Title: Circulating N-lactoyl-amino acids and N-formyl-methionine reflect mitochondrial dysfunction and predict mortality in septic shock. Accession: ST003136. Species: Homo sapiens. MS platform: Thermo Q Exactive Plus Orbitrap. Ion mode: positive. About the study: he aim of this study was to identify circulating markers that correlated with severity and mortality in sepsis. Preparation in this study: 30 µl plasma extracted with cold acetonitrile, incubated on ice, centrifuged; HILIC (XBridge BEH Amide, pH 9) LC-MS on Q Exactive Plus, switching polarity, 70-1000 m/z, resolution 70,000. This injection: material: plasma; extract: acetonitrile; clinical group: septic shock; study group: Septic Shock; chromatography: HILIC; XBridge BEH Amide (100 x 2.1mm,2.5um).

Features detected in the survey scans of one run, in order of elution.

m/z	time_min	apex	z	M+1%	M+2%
115.075	4.44	9.1e4	-	-	-
131.083	4.44	8.6e4	-	-	-
127.050	4.44	8.4e4	-	-	-
237.087	4.44	8.4e4	-	-	-
769.365	4.44	8.1e4	-	-	-
317.150	4.44	7.9e4	-	-	-
612.257	4.44	6.6e4	-	-	-
243.074	4.44	6.6e4	-	-	-
188.128	4.44	6.0e4	-	-	-
141.066	4.44	5.5e4	-	-	-
884.821	4.44	4.3e4	-	-	-
221.092	4.46	4.3e5	-	-	-
348.104	4.46	3.3e5	1	12	-
924.951	4.46	2.2e5	-	-	-
170.079	4.46	2.2e5	-	-	-
156.065	4.46	1.3e5	-	-	-
174.050	4.46	1.1e5	-	-	-
234.024	4.46	8.2e4	-	-	-
297.106	4.46	7.9e4	-	-	-
582.246	4.46	7.6e4	-	-	-
217.068	4.46	6.6e4	-	-	-
329.142	4.46	6.3e4	-	-	-
102.055	4.48	8.4e5	-	-	-
206.040	4.48	3.4e5	-	-	-
104.992	4.48	2.9e5	-	-	-
172.097	4.48	1.5e5	-	-	-
192.061	4.48	1.5e5	-	-	-
203.081	4.48	1.3e5	-	-	-
353.192	4.48	1.2e5	-	-	-
186.112	4.48	1.1e5	-	-	-
165.014	4.48	1.1e5	-	-	-
120.066	4.48	9.4e4	-	-	-
82.945	4.48	7.9e4	-	-	-
210.050	4.48	5.2e4	-	-	-
275.081	4.48	5.2e4	-	-	-
392.067	4.48	5.1e4	-	-	-
144.928	4.48	4.5e4	-	-	-
204.087	4.50	8.1e5	1	9	-
192.123	4.50	6.9e5	1	9	-
162.076	4.50	2.9e5	-	-	-
128.954	4.50	2.9e5	-	-	-
186.076	4.50	2.8e5	-	-	-
129.102	4.50	2.7e5	-	-	-
359.124	4.50	2.6e5	-	-	-
129.066	4.50	2.5e5	-	-	-
118.123	4.50	2.3e5	-	-	-
75.055	4.50	2.2e5	-	-	-
430.161	4.50	1.8e5	-	-	-
80.948	4.50	1.7e5	-	-	-
184.058	4.50	1.3e5	-	-	-
192.102	4.50	1.1e5	-	-	-
631.227	4.50	1.1e5	-	-	-
133.109	4.50	7.5e4	-	-	-
324.080	4.50	7.5e4	-	-	-
111.055	4.50	7.0e4	-	-	-
96.044	4.50	6.9e4	-	-	-
470.095	4.50	4.4e4	-	-	-
158.118	4.52	1.1e6	-	-	-
168.063	4.52	9.9e5	-	-	-
104.103	4.52	6.1e5	-	-	-
585.270	4.52	3.1e5	1	43	-
148.114	4.52	2.2e5	-	-	-
104.102	4.52	2.1e5	-	-	-
154.047	4.52	2.1e5	-	-	-
138.055	4.52	1.7e5	-	-	-
230.139	4.52	1.5e5	-	-	-
187.058	4.52	9.4e4	-	-	-
288.087	4.52	7.4e4	-	-	-
136.062	4.52	6.9e4	-	-	-
765.333	4.52	5.6e4	-	-	-
147.117	4.52	5.5e4	-	-	-
199.181	4.52	5.3e4	-	-	-
142.086	4.54	1.1e6	1	7	-
114.055	4.54	6.5e5	-	-	-
926.913	4.54	5.9e5	1	28	-
222.097	4.54	5.2e5	-	-	-
132.066	4.54	4.3e5	-	-	-
204.044	4.54	3.6e5	-	-	-
162.014	4.54	3.2e5	-	-	-
371.148	4.54	2.0e5	1	22	-
279.031	4.54	1.6e5	-	-	-
183.076	4.54	1.3e5	-	-	-
591.252	4.54	1.1e5	-	-	-
251.981	4.54	1.1e5	-	-	-
501.199	4.54	1.0e5	-	-	-
653.245	4.54	9.2e4	-	-	-
147.022	4.54	7.3e4	-	-	-
457.162	4.54	5.7e4	-	-	-
162.113	4.54	5.1e4	-	-	-
127.087	4.54	4.4e4	-	-	-
200.128	4.56	1.1e6	-	-	-
151.058	4.56	1.0e6	-	-	-
87.026	4.56	9.0e5	-	-	-
246.095	4.56	8.2e5	-	-	-
102.037	4.56	6.7e5	-	-	-
365.055	4.56	4.9e5	-	-	-
151.055	4.56	4.7e5	-	-	-
203.053	4.56	4.6e5	-	-	-
350.121	4.56	3.4e5	-	-	-
172.040	4.56	3.2e5	-	-	-
263.053	4.56	2.7e5	-	-	-
377.011	4.56	2.5e5	-	-	-
134.031	4.56	2.4e5	-	-	-
144.066	4.56	2.2e5	-	-	-
356.141	4.56	1.9e5	-	-	-
398.254	4.56	1.8e5	-	-	-
74.023	4.56	1.6e5	-	-	-
306.002	4.56	1.5e5	-	-	-
243.139	4.56	1.4e5	-	-	-
209.996	4.56	1.3e5	-	-	-
189.123	4.56	1.2e5	-	-	-
379.006	4.56	1.1e5	-	-	-
355.029	4.56	1.0e5	-	-	-
441.197	4.56	1.0e5	-	-	-
85.011	4.56	9.9e4	-	-	-
159.065	4.56	7.7e4	-	-	-
224.095	4.56	7.1e4	-	-	-
90.091	4.56	7.0e4	-	-	-
156.077	4.56	6.3e4	-	-	-
392.288	4.56	5.0e4	-	-	-
228.232	4.56	4.8e4	-	-	-
175.119	4.56	4.8e4	-	-	-
364.167	4.56	4.5e4	-	-	-
224.113	4.58	2.7e5	-	-	-
195.113	4.58	1.6e5	-	-	-
265.999	4.58	1.4e5	-	-	-
105.052	4.58	1.3e5	-	-	-
220.151	4.58	9.2e4	-	-	-
104.109	4.60	9.8e5	-	-	-
418.024	4.60	8.4e5	-	-	-
519.088	4.60	8.2e5	-	-	-
561.073	4.60	5.6e5	-	-	-
440.006	4.60	5.5e5	-	-	-
118.129	4.60	4.4e5	-	-	-
396.043	4.60	4.1e5	-	-	-
532.094	4.60	3.1e5	-	-	-
935.318	4.60	2.9e5	1	46	21
262.038	4.60	1.9e5	-	-	-
503.615	4.62	4.7e5	-	-	-
144.159	4.62	3.2e5	-	-	-
627.168	4.62	2.5e5	-	-	-
378.260	4.64	1.2e6	-	-	-
273.121	4.64	1.0e6	-	-	-
262.178	4.64	7.5e5	-	-	-
352.244	4.64	5.0e5	-	-	-
334.159	4.64	3.3e5	-	-	-
236.162	4.64	2.9e5	-	-	-
157.975	4.64	2.0e5	-	-	-
118.789	4.64	1.7e5	-	-	-
117.390	4.64	1.3e5	-	-	-
116.107	4.64	9.2e4	-	-	-
299.137	4.66	1.1e6	1	16	-
328.139	4.66	6.6e5	-	-	-
325.152	4.66	6.1e5	-	-	-
491.114	4.66	3.8e5	-	-	-
343.222	4.66	2.4e5	-	-	-
71.798	4.66	1.9e5	-	-	-
71.073	4.66	1.6e5	-	-	-
143.163	4.68	2.4e5	-	-	-
82.065	4.68	2.1e5	-	-	-
346.245	4.68	1.7e5	-	-	-
317.207	4.68	1.3e5	-	-	-
152.068	4.70	9.4e5	-	-	-
145.050	4.70	2.4e5	-	-	-
201.984	4.70	2.1e5	-	-	-
320.229	4.70	2.0e5	-	-	-
117.389	4.70	1.7e5	-	-	-
144.116	4.72	2.3e5	-	-	-
144.042	4.72	2.3e5	-	-	-
98.096	4.72	2.0e5	-	-	-
188.139	4.72	1.9e5	-	-	-
118.064	4.72	1.5e5	-	-	-
178.086	4.74	8.1e5	-	-	-
144.089	4.74	3.0e5	-	-	-
612.140	4.74	2.6e5	-	-	-
118.097	4.74	2.5e5	-	-	-
708.135	4.74	2.3e5	-	-	-
118.070	4.74	1.2e5	-	-	-
203.150	4.76	1.2e6	-	-	-
104.110	4.76	4.6e5	-	-	-
164.071	4.76	1.8e5	-	-	-
634.122	4.76	1.7e5	-	-	-
109.065	4.76	1.6e5	-	-	-
356.141	4.76	1.3e5	-	-	-
126.066	4.76	1.2e5	-	-	-
375.140	4.76	7.9e4	-	-	-
180.049	4.78	1.2e6	1	11	21
118.065	4.78	8.6e5	1	15	-
183.078	4.78	6.7e5	-	-	-
104.111	4.78	6.6e5	-	-	-
121.065	4.78	6.2e5	-	-	-
104.103	4.78	5.9e5	-	-	-
228.010	4.78	5.1e5	-	-	-
433.032	4.78	4.7e5	-	-	-
307.026	4.78	4.6e5	-	-	-
103.054	4.78	3.5e5	-	-	-
107.049	4.78	3.3e5	-	-	-
363.155	4.78	3.2e5	-	-	-
220.037	4.78	3.2e5	-	-	-
427.024	4.78	2.8e5	-	-	-
